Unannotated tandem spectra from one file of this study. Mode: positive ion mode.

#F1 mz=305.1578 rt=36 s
287.129 | 10
305.157 | 999

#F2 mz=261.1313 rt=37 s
261.131 | 999

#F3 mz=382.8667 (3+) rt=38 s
91.374 | 13
142.949 | 90
164.930 | 555
235.087 | 12
244.897 | 72
262.907 | 183
266.878 | 363
275.236 | 14
284.889 | 999
346.845 | 23
364.856 | 58
382.865 | 22
539.799 | 13
680.722 | 13

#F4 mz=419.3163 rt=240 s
57.070 | 358
71.086 | 999
85.101 | 595
149.024 | 862

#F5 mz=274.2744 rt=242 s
91.374 | 22
165.296 | 11
235.957 | 10
274.274 | 999

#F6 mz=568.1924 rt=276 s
73.047 | 66
149.045 | 68
223.064 | 279
237.079 | 590
281.052 | 154
285.012 | 60
297.085 | 47
299.062 | 855
355.070 | 999
355.111 | 43
359.029 | 145
371.102 | 199
384.881 | 44
415.036 | 63

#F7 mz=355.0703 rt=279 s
59.049 | 44
69.929 | 40
73.047 | 119
78.984 | 45
103.076 | 999
104.079 | 116
119.084 | 57
236.192 | 55
256.890 | 500
274.900 | 430
285.010 | 215
342.756 | 49
355.072 | 389

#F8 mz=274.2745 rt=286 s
61.332 | 10
76.061 | 10
84.766 | 12
107.572 | 10
118.851 | 9
120.194 | 12
192.766 | 11
223.690 | 11
250.689 | 13
253.635 | 11
274.274 | 999

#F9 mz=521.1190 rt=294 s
73.047 | 40
102.127 | 22
108.089 | 23
149.045 | 32
171.074 | 21
203.974 | 21
223.064 | 999
225.043 | 210
271.853 | 26
281.051 | 211
299.062 | 949
359.029 | 37
415.038 | 48
418.993 | 25

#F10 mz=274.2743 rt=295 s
81.049 | 9
256.262 | 11
274.274 | 999

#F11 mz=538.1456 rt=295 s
65.076 | 32
78.079 | 34
191.995 | 40
223.064 | 999
225.043 | 80
281.051 | 196
297.083 | 65
299.062 | 837
415.037 | 44

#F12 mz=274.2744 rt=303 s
50.074 | 9
153.924 | 9
174.803 | 9
256.266 | 11
269.997 | 11
274.274 | 999

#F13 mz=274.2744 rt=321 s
57.022 | 8
61.942 | 9
82.927 | 9
85.096 | 12
213.802 | 10
256.262 | 13
274.274 | 999

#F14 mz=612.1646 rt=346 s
117.091 | 25
141.136 | 25
149.840 | 23
215.042 | 37
223.064 | 330
225.043 | 32
271.961 | 25
281.052 | 252
281.336 | 25
297.083 | 206
299.062 | 999
341.108 | 35
355.071 | 585
563.011 | 29

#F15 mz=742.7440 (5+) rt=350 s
273.109 | 68
287.842 | 64
510.772 | 133
528.777 | 720
546.790 | 999
644.769 | 262
813.761 | 93
963.617 | 95
2066.383 | 160
2203.958 | 135
3390.914 | 138
3617.616 | 137

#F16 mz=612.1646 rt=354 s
73.047 | 39
223.063 | 491
225.044 | 37
281.052 | 280
285.009 | 27
297.082 | 215
299.062 | 862
311.999 | 22
317.747 | 24
355.070 | 999
371.104 | 24
520.414 | 25

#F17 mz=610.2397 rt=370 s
61.992 | 50
149.046 | 106
167.055 | 106
223.063 | 93
281.052 | 276
299.062 | 999
355.070 | 332
359.029 | 140
371.102 | 107
415.036 | 338

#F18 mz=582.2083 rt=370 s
70.030 | 14
146.815 | 17
156.141 | 20
237.079 | 999
259.823 | 18
311.098 | 74
331.114 | 20

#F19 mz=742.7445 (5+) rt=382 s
321.854 | 46
324.896 | 42
432.898 | 50
528.779 | 508
546.791 | 999
644.766 | 101
674.352 | 53
746.976 | 51
1379.983 | 56

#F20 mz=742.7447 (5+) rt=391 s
344.885 | 42
473.373 | 50
506.500 | 46
510.769 | 57
528.780 | 454
546.788 | 999
626.762 | 56
644.768 | 220
1003.766 | 57
1167.396 | 58
2648.243 | 75
3388.306 | 86

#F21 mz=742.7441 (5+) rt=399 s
356.874 | 45
528.779 | 634
546.788 | 999
626.757 | 54
644.771 | 287
730.466 | 60
1208.549 | 57
1495.027 | 71
1735.186 | 70
1735.669 | 56
2216.124 | 75
2552.256 | 63
2724.828 | 87

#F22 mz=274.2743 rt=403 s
55.565 | 10
213.944 | 12
220.288 | 10
274.274 | 999

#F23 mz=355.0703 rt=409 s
73.047 | 473
91.058 | 277
103.076 | 950
104.079 | 198
118.070 | 46
166.810 | 51
184.910 | 52
256.890 | 472
266.997 | 58
274.901 | 387
285.009 | 587
355.070 | 999

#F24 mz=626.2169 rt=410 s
149.045 | 54
223.063 | 312
239.095 | 57
281.050 | 196
297.084 | 196
299.062 | 999
355.070 | 108
359.029 | 118
369.124 | 55
387.132 | 65
429.089 | 66
511.907 | 38
546.999 | 32
579.618 | 37

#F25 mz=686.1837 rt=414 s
73.047 | 58
139.928 | 18
223.064 | 317
225.044 | 70
281.051 | 128
285.011 | 29
297.083 | 100
299.062 | 459
351.735 | 16
355.070 | 999
359.028 | 67
371.102 | 100
371.908 | 18
429.089 | 165

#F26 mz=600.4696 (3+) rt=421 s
133.085 | 112
177.112 | 87
248.499 | 42
264.440 | 43
284.890 | 62
372.872 | 50
386.835 | 363
404.849 | 999
415.254 | 459
452.664 | 49
483.821 | 65
502.830 | 60
587.409 | 52
1054.507 | 58

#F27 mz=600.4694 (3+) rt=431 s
133.086 | 181
177.112 | 52
221.140 | 42
257.857 | 39
386.837 | 296
404.848 | 999
415.254 | 383
459.305 | 46
566.292 | 57
576.795 | 55
1199.886 | 59
1214.331 | 67
1323.637 | 67
1433.360 | 56

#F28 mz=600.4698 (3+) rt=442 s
124.844 | 22
133.086 | 156
164.929 | 34
177.112 | 81
182.119 | 30
230.052 | 31
252.925 | 32
262.265 | 38
280.265 | 35
284.889 | 67
386.838 | 301
404.848 | 999
415.253 | 323

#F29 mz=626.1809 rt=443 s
79.107 | 20
87.975 | 21
237.079 | 999
456.386 | 23

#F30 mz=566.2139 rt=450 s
185.116 | 19
237.079 | 999
311.101 | 20
312.350 | 22

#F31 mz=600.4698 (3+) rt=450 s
132.216 | 29
133.085 | 234
153.099 | 36
177.112 | 94
180.798 | 32
284.889 | 45
371.231 | 48
386.840 | 261
404.848 | 999
415.254 | 363
600.464 | 74
862.124 | 65
977.319 | 67
1266.620 | 67

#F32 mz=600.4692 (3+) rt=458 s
133.086 | 164
177.112 | 73
284.889 | 68
386.838 | 452
404.847 | 999
415.255 | 322
419.827 | 52
427.446 | 52
484.804 | 72
502.816 | 52
512.571 | 55
600.473 | 67
623.719 | 56
1724.417 | 73

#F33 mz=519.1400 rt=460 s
73.047 | 104
149.045 | 316
167.055 | 218
221.085 | 33
223.063 | 36
239.095 | 51
281.052 | 213
299.062 | 999
326.967 | 31
344.976 | 173
359.029 | 129
402.810 | 43
415.036 | 213
420.819 | 38

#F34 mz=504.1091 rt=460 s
53.074 | 101
66.993 | 132
73.047 | 126
91.058 | 126
149.045 | 462
167.056 | 269
281.050 | 136
299.063 | 836
300.063 | 999
360.028 | 247
406.811 | 800
416.037 | 284
478.439 | 137

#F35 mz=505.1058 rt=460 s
66.029 | 80
102.048 | 90
299.062 | 208
300.062 | 179
301.060 | 583
324.247 | 102
406.811 | 999
411.294 | 125
417.036 | 205

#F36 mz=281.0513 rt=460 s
84.071 | 31
87.978 | 35
104.128 | 35
125.907 | 35
149.024 | 40
193.966 | 43
215.836 | 35
221.083 | 36
265.020 | 58
267.001 | 46
281.051 | 999

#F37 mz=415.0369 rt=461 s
68.895 | 35
73.047 | 174
91.058 | 60
113.101 | 29
119.086 | 999
120.967 | 49
161.818 | 29
256.887 | 34
306.817 | 36
326.964 | 40
344.976 | 255
379.060 | 33
415.038 | 296

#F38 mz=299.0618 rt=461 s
126.105 | 37
131.051 | 41
276.966 | 43
277.119 | 46
281.050 | 170
299.062 | 999

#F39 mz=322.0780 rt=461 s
103.995 | 36
168.880 | 32
191.235 | 30
281.051 | 276
299.062 | 999
309.205 | 35

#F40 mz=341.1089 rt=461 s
73.047 | 275
137.823 | 61
198.828 | 60
244.088 | 65
278.244 | 66
281.050 | 325
299.062 | 999

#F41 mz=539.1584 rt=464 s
149.045 | 463
167.056 | 199
281.050 | 161
282.051 | 228
283.048 | 252
284.049 | 187
299.061 | 511
300.062 | 861
301.060 | 999
302.060 | 878
362.026 | 164
417.036 | 241
418.035 | 624
506.108 | 246

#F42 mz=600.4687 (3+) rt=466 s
133.085 | 215
177.112 | 76
284.889 | 81
386.839 | 272
404.848 | 999
404.896 | 65
415.252 | 333
434.197 | 44
487.814 | 43
497.751 | 44
582.608 | 44
1031.873 | 47
1184.875 | 55
1285.510 | 48

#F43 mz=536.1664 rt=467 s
73.047 | 69
149.045 | 188
167.056 | 129
221.084 | 49
223.064 | 67
239.095 | 74
281.051 | 220
299.062 | 999
341.019 | 33
341.109 | 27
344.976 | 101
359.029 | 119
415.037 | 308
503.108 | 81

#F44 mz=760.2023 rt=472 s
59.049 | 36
73.047 | 55
91.057 | 39
184.073 | 94
223.064 | 255
281.051 | 112
285.010 | 155
297.083 | 30
299.061 | 292
355.070 | 999
359.029 | 82
371.101 | 195
416.199 | 28
429.090 | 156

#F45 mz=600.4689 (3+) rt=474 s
133.086 | 105
177.112 | 118
284.889 | 60
386.839 | 246
404.848 | 999
415.254 | 431
490.182 | 58
502.812 | 56
561.294 | 58
585.464 | 57
600.475 | 73
975.933 | 60
1201.449 | 69
1386.599 | 75

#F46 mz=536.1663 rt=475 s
149.045 | 263
157.870 | 71
167.055 | 118
281.052 | 150
299.062 | 999
320.374 | 60
359.029 | 112
415.035 | 247

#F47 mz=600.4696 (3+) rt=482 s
133.086 | 202
164.930 | 43
177.111 | 48
284.889 | 69
378.600 | 45
386.835 | 305
404.848 | 999
415.257 | 324
474.946 | 42
476.588 | 59
600.467 | 63
719.986 | 43
752.226 | 51
1481.565 | 62

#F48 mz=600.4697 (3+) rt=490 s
133.086 | 217
177.112 | 65
284.890 | 97
382.866 | 48
383.845 | 43
386.837 | 281
397.128 | 44
404.848 | 999
408.970 | 44
415.254 | 447
448.341 | 43
600.474 | 69
888.053 | 49
1068.453 | 51

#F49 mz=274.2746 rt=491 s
104.950 | 8
274.274 | 999

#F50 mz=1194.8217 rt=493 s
82.906 | 75
84.089 | 74
87.977 | 79
113.044 | 80
562.202 | 94
563.228 | 999
619.289 | 378
675.351 | 346
729.287 | 470
731.413 | 392
825.282 | 90
899.599 | 155

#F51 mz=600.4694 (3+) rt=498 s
133.086 | 175
145.116 | 25
177.112 | 69
254.147 | 40
340.901 | 40
344.988 | 38
375.439 | 40
386.837 | 432
401.489 | 47
404.848 | 999
415.254 | 429
423.558 | 47
617.547 | 48

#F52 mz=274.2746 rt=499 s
57.070 | 11
91.374 | 18
210.841 | 9
274.274 | 999

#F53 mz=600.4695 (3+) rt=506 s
133.086 | 261
177.112 | 150
239.320 | 35
252.738 | 33
257.993 | 41
274.579 | 35
284.889 | 48
298.620 | 36
386.837 | 287
404.847 | 999
415.255 | 313
525.745 | 46
600.475 | 149
1539.170 | 56

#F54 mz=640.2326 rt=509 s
237.079 | 999
241.723 | 19
283.264 | 87
311.098 | 29
453.390 | 21

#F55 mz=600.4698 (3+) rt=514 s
133.086 | 204
177.112 | 72
197.692 | 35
284.891 | 38
319.684 | 36
378.242 | 34
386.837 | 344
404.847 | 999
415.256 | 314
502.817 | 45
574.618 | 52
600.468 | 54
1508.047 | 49
1573.517 | 51

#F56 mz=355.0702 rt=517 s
54.059 | 26
59.050 | 35
73.047 | 750
91.058 | 232
101.096 | 36
103.075 | 559
104.079 | 44
106.037 | 33
127.982 | 27
256.890 | 181
267.000 | 77
274.901 | 189
285.010 | 749
355.070 | 999

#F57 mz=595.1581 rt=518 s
167.106 | 203
357.900 | 205
398.829 | 999
549.041 | 287

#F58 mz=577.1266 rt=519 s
73.047 | 169
125.903 | 100
142.092 | 87
221.087 | 103
239.095 | 650
285.010 | 115
286.081 | 99
299.063 | 429
344.978 | 141
355.069 | 999
415.038 | 149
418.996 | 162
546.911 | 106

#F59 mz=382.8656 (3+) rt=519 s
142.948 | 99
164.930 | 724
244.897 | 73
262.907 | 174
266.850 | 14
266.878 | 415
284.889 | 999
346.846 | 58
360.029 | 13
364.854 | 55
382.865 | 25

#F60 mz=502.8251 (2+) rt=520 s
88.112 | 79
164.930 | 247
266.878 | 198
284.889 | 460
284.918 | 27
288.861 | 25
299.062 | 30
306.871 | 125
368.827 | 267
382.864 | 40
386.837 | 999
404.848 | 759
842.707 | 25
862.614 | 23

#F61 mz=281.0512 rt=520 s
67.972 | 20
73.047 | 22
99.015 | 22
150.026 | 32
221.084 | 285
239.095 | 474
265.020 | 45
266.998 | 27
281.051 | 999

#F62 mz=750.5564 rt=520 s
87.971 | 46
88.112 | 999
144.021 | 47
151.092 | 54
168.016 | 52
198.048 | 45
241.100 | 50
421.493 | 54
448.527 | 58
462.384 | 57
467.197 | 56

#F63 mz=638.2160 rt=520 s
66.969 | 841
114.874 | 789
317.078 | 981
379.669 | 889
404.009 | 961
433.042 | 921
442.795 | 999
539.584 | 944
551.080 | 899

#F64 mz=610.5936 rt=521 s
73.047 | 145
91.057 | 36
149.045 | 78
221.084 | 157
239.095 | 180
266.999 | 40
281.051 | 73
285.010 | 129
299.062 | 165
355.070 | 999
356.070 | 211
400.985 | 54
415.037 | 66
418.995 | 33

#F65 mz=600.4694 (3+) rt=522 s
133.086 | 302
177.112 | 98
386.284 | 54
386.838 | 360
404.848 | 999
415.254 | 499
484.803 | 50
557.444 | 52
600.469 | 172
940.268 | 53
1132.980 | 63
1259.185 | 58
1353.962 | 57
1729.422 | 69

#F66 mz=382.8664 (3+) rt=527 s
91.367 | 18
142.948 | 106
164.930 | 716
244.897 | 58
262.907 | 154
266.878 | 478
284.889 | 999
346.844 | 31
364.857 | 52
382.866 | 31

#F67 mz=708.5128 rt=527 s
59.049 | 112
110.863 | 103
196.969 | 116
374.147 | 135
424.968 | 130
495.267 | 175
551.329 | 460
607.392 | 999
607.739 | 129
626.891 | 125
663.452 | 499

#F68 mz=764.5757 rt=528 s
62.071 | 27
102.128 | 999
190.921 | 34
262.206 | 32
274.195 | 37

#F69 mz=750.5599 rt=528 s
88.112 | 999
629.970 | 10

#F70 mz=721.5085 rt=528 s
59.061 | 999
253.898 | 67
480.911 | 51
519.021 | 59

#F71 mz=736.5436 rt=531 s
72.000 | 44
74.097 | 999
427.187 | 44
442.792 | 48
522.762 | 86
528.456 | 49
540.773 | 87

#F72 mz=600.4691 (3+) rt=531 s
133.085 | 153
164.930 | 35
177.112 | 70
266.877 | 41
284.591 | 30
284.889 | 48
370.967 | 32
386.837 | 262
404.848 | 999
415.255 | 322
442.109 | 35
534.635 | 40
600.475 | 57
1234.960 | 40

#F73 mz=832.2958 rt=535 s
73.047 | 94
281.052 | 104
285.010 | 120
299.061 | 733
341.016 | 102
355.070 | 999
359.028 | 545
384.799 | 97
393.384 | 105
415.038 | 101
429.088 | 305
658.239 | 102
673.306 | 97
756.181 | 100

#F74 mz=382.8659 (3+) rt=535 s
91.367 | 12
142.949 | 80
164.930 | 716
244.897 | 54
262.907 | 171
266.878 | 458
284.889 | 999
327.078 | 59
346.846 | 41
364.855 | 47
382.866 | 31

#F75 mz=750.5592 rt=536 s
88.112 | 999

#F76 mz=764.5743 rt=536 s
60.081 | 26
102.128 | 999
551.327 | 16

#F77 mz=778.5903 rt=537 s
74.097 | 29
116.107 | 13
116.144 | 999

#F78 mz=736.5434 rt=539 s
74.097 | 999
82.015 | 37
94.005 | 40
271.180 | 35
522.761 | 86
548.877 | 39

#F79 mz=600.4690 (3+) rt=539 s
133.086 | 222
177.112 | 82
191.810 | 31
233.847 | 31
238.798 | 31
284.890 | 58
383.208 | 36
386.837 | 336
404.848 | 999
404.896 | 54
415.254 | 450
457.045 | 38
547.080 | 43
600.473 | 54

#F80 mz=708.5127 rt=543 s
51.910 | 15
143.979 | 21
159.170 | 25
225.221 | 23
247.974 | 21
400.408 | 27
411.821 | 23
495.266 | 579
551.329 | 978
607.392 | 999
608.389 | 26
663.455 | 676

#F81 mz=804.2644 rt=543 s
98.044 | 22
136.860 | 22
237.079 | 999
311.098 | 38
433.811 | 25
680.181 | 27
710.120 | 30
801.269 | 26

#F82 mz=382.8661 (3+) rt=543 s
142.948 | 101
164.930 | 739
244.896 | 63
262.907 | 179
266.878 | 460
284.889 | 999
327.079 | 31
346.843 | 39
364.856 | 45
382.865 | 22

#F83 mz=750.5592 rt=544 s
88.112 | 999

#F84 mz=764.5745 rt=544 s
60.081 | 24
102.128 | 999
607.390 | 12

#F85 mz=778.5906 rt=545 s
60.901 | 11
74.096 | 16
84.915 | 11
116.144 | 999
135.919 | 13
135.929 | 14
280.331 | 15
415.430 | 17
455.721 | 14

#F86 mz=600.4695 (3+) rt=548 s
133.085 | 135
172.845 | 22
177.112 | 44
209.094 | 25
283.633 | 28
284.891 | 29
382.870 | 38
386.794 | 33
386.836 | 287
404.848 | 999
415.254 | 277
535.292 | 35
600.469 | 39
717.332 | 40

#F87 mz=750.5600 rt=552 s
88.112 | 999

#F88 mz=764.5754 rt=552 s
102.128 | 999
198.883 | 13
468.351 | 13
480.122 | 15
607.490 | 16

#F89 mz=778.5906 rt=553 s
69.403 | 25
84.605 | 28
101.445 | 23
116.143 | 999
163.500 | 37
173.545 | 31
181.772 | 28
543.597 | 34

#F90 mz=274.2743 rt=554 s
154.098 | 10
274.274 | 999

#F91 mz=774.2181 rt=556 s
67.071 | 26
113.125 | 28
237.080 | 999
299.061 | 54
311.100 | 33
318.242 | 29
358.738 | 29

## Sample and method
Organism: Homo sapiens
MS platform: Thermo Q Exactive Orbitrap
Preparation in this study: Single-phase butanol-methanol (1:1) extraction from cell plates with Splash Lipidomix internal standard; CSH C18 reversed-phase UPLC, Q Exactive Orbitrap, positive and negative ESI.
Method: positive polarity, reversed-phase C18
Extract: butanol-methanol (1:1)
Material: LNCaP AI cells
Sample: chromatography: Reversed phase; Acquity CSH C18 (100 x 2.1mm, 1.7um)
Study: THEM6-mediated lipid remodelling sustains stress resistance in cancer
